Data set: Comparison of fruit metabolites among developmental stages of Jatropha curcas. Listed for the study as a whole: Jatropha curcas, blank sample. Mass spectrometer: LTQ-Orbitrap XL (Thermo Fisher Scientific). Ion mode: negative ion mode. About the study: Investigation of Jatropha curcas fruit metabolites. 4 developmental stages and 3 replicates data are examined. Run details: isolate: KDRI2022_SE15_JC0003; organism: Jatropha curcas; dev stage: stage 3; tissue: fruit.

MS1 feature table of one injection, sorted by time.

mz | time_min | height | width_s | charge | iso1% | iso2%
638.683 | 5.40 | 5.4e5 | 9 | - | - | -
722.645 | 5.40 | 4.1e5 | 7 | - | - | -
806.606 | 5.40 | 3.3e5 | 7 | - | - | -
640.681 | 5.40 | 3.2e5 | 7 | - | - | -
890.566 | 5.40 | 2.4e5 | 7 | - | - | -
892.565 | 5.40 | 1.9e5 | 7 | - | - | -
974.527 | 5.40 | 1.7e5 | 7 | - | - | -
976.526 | 5.40 | 1.5e5 | 7 | - | - | -
768.701 | 5.43 | 2.4e5 | 12 | - | - | -
684.740 | 5.43 | 2.3e5 | 12 | - | - | -
936.624 | 5.43 | 2.1e5 | 10 | - | - | -
852.663 | 5.43 | 2.0e5 | 12 | - | - | -
743.693 | 5.43 | 1.8e5 | 9 | 1 | 47 | -
854.661 | 5.43 | 1.6e5 | 10 | - | - | -
1020.586 | 5.43 | 1.6e5 | 9 | - | - | -
742.695 | 5.43 | 1.4e5 | 12 | - | - | -
1163.502 | 5.43 | 1.3e5 | 7 | - | - | -
1040.555 | 5.43 | 1.3e5 | 14 | - | - | -
625.738 | 5.43 | 1.1e5 | 14 | 1 | 60 | -
658.734 | 5.43 | 1.1e5 | 9 | - | - | -
659.733 | 5.43 | 1.1e5 | 9 | - | - | -
704.709 | 5.43 | 1.0e5 | 7 | - | - | -
1022.583 | 5.43 | 9.5e4 | 9 | - | - | -
472.843 | 5.43 | 9.4e4 | 19 | - | - | -
770.699 | 5.43 | 8.6e4 | 10 | - | - | -
602.777 | 5.43 | 8.2e4 | 10 | - | - | -
1104.546 | 5.43 | 7.5e4 | 10 | - | - | -
868.636 | 5.46 | 6.7e5 | 12 | 1 | 27 | 68
952.598 | 5.46 | 4.9e5 | 10 | 1 | 33 | 85
1036.559 | 5.46 | 4.5e5 | 10 | 1 | 39 | 84
750.682 | 5.46 | 4.0e5 | 10 | - | - | -
793.661 | 5.46 | 3.7e5 | 10 | 1 | 68 | 27
835.642 | 5.46 | 3.4e5 | 10 | 1 | 57 | -
708.701 | 5.46 | 3.3e5 | 12 | - | - | -
1120.520 | 5.46 | 3.2e5 | 9 | 1 | 48 | 89
709.700 | 5.46 | 3.2e5 | 10 | 1 | 73 | 38
919.603 | 5.46 | 2.8e5 | 10 | 1 | 87 | -
792.662 | 5.46 | 2.8e5 | 10 | - | - | -
877.622 | 5.46 | 2.6e5 | 10 | 1 | 88 | -
962.583 | 5.46 | 2.4e5 | 10 | 1 | 54 | -
1045.545 | 5.46 | 2.3e5 | 10 | 1 | 80 | 33
1206.480 | 5.46 | 2.3e5 | 9 | - | - | -
834.642 | 5.46 | 2.2e5 | 10 | - | - | -
918.604 | 5.46 | 2.2e5 | 8 | - | - | -
827.655 | 5.46 | 2.0e5 | 7 | - | - | -
960.584 | 5.46 | 1.7e5 | 10 | - | - | -
826.656 | 5.46 | 1.5e5 | 9 | - | - | -
1171.486 | 5.46 | 1.5e5 | 10 | - | - | -
1255.448 | 5.46 | 1.4e5 | 8 | 1 | 92 | 65
1213.466 | 5.46 | 1.4e5 | 9 | 1 | 101 | 85
624.740 | 5.46 | 1.4e5 | 14 | - | - | -
872.632 | 5.46 | 1.4e5 | 12 | - | - | -
995.577 | 5.46 | 1.3e5 | 7 | 1 | 87 | -
1290.442 | 5.46 | 1.2e5 | 7 | - | - | -
938.623 | 5.46 | 1.2e5 | 12 | - | - | -
912.616 | 5.46 | 1.2e5 | 7 | - | - | -
1204.481 | 5.46 | 1.1e5 | 12 | 1 | 94 | -
835.143 | 5.46 | 1.1e5 | 10 | - | - | -
1288.443 | 5.46 | 1.0e5 | 7 | - | - | -
994.579 | 5.46 | 1.0e5 | 7 | - | - | -
956.594 | 5.46 | 1.0e5 | 14 | - | - | -
1124.517 | 5.46 | 9.8e4 | 7 | - | - | -
1374.401 | 5.46 | 9.8e4 | 7 | - | - | -
1080.539 | 5.46 | 9.6e4 | 7 | - | - | -
1458.361 | 5.46 | 9.1e4 | 7 | - | - | -
767.908 | 5.46 | 8.7e4 | 17 | - | - | -
945.610 | 5.46 | 8.6e4 | 7 | - | - | -
1106.543 | 5.46 | 8.4e4 | 10 | - | - | -
843.131 | 5.46 | 8.0e4 | 8 | - | - | -
794.163 | 5.46 | 7.6e4 | 10 | - | - | -
846.609 | 5.46 | 6.9e4 | 14 | - | - | -
851.869 | 5.46 | 6.8e4 | 16 | - | - | -
751.681 | 5.49 | 3.4e5 | 10 | 1 | 58 | -
667.719 | 5.49 | 3.1e5 | 10 | 1 | 38 | -
666.720 | 5.49 | 2.5e5 | 10 | - | - | -
876.623 | 5.49 | 2.5e5 | 10 | - | - | -
1003.564 | 5.49 | 2.4e5 | 10 | 1 | 70 | 46
961.584 | 5.49 | 2.3e5 | 10 | - | - | -
1172.487 | 5.49 | 1.8e5 | 8 | - | - | -
1129.505 | 5.49 | 1.8e5 | 10 | 1 | 91 | -
1087.525 | 5.49 | 1.7e5 | 10 | 1 | 88 | 70
1002.565 | 5.49 | 1.4e5 | 10 | - | - | -
1086.526 | 5.49 | 1.2e5 | 10 | - | - | -
1044.546 | 5.49 | 1.2e5 | 12 | - | - | -
1297.429 | 5.49 | 1.1e5 | 7 | - | - | -
1340.407 | 5.49 | 1.1e5 | 9 | 1 | 87 | -
676.208 | 5.49 | 9.4e4 | 8 | - | - | -
788.670 | 5.49 | 9.2e4 | 10 | - | - | -
878.124 | 5.49 | 9.1e4 | 8 | - | - | -
675.209 | 5.49 | 8.0e4 | 8 | - | - | -
1128.507 | 5.49 | 7.7e4 | 7 | - | - | -
758.669 | 5.52 | 5.1e5 | 8 | - | - | -
675.706 | 5.52 | 4.9e5 | 10 | 1 | 55 | 16
1136.494 | 5.52 | 4.8e5 | 8 | 1 | 43 | -
804.645 | 5.52 | 3.7e5 | 8 | - | - | -
1011.551 | 5.52 | 3.4e5 | 8 | 1 | 56 | 53
594.867 | 5.52 | 3.4e5 | 8 | - | - | -
468.800 | 5.52 | 3.3e5 | 12 | - | - | -
888.607 | 5.52 | 3.2e5 | 10 | - | - | -
972.568 | 5.52 | 3.1e5 | 12 | - | - | -
